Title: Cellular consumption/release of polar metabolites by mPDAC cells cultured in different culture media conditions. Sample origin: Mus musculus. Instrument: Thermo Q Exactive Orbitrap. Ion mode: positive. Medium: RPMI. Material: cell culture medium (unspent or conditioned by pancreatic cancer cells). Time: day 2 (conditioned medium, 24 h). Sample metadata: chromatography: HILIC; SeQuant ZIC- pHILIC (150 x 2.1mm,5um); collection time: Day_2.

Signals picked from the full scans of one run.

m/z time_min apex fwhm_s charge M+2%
278.111 7.69 7.7e5 12 - -
123.103 7.71 4.8e6 12 - -
251.119 7.71 3.5e6 12 - -
278.140 7.71 1.1e6 12 - -
278.124 7.75 1.4e8 13 1 2
260.113 7.75 2.4e7 13 1 1
158.154 7.75 7.8e5 35 1 -
300.106 7.75 7.8e5 12 1 -
242.103 7.75 6.9e5 16 1 -
232.118 7.75 6.7e5 14 1 -
278.137 7.79 9.1e5 10 - -
116.071 7.91 4.3e8 5 - -
74.079 7.93 2.9e6 6 - -
116.061 7.95 1.1e6 11 - -
183.116 7.97 8.5e6 13 - -
116.063 7.97 9.5e5 11 - -
121.082 7.97 7.5e5 14 - -
70.065 7.99 1.5e7 6 1 -
116.067 7.99 5.3e6 14 - -
157.098 7.99 4.9e6 17 - -
116.067 7.99 3.6e6 15 - -
121.083 7.99 2.0e6 7 - -
162.114 7.99 1.7e6 14 - -
83.061 7.99 1.7e6 62 1 -
116.054 7.99 1.0e6 9 - -
116.089 7.99 8.9e5 5 - -
116.071 8.03 7.3e8 12 1 -
121.088 8.03 2.8e8 14 1 -
117.074 8.03 4.2e7 14 1 1
120.084 8.03 9.2e6 14 - -
231.134 8.03 6.7e6 9 1 -
236.151 8.03 5.3e6 9 1 -
74.079 8.03 4.4e6 11 - -
122.085 8.03 7.6e5 13 - -
327.159 8.05 1.7e6 13 1 -
241.168 8.05 9.6e5 11 - -
116.075 8.07 6.4e6 9 1 43
121.092 8.07 2.3e6 13 - -
116.059 8.07 1.5e6 14 - -
121.084 8.07 1.5e6 8 - -
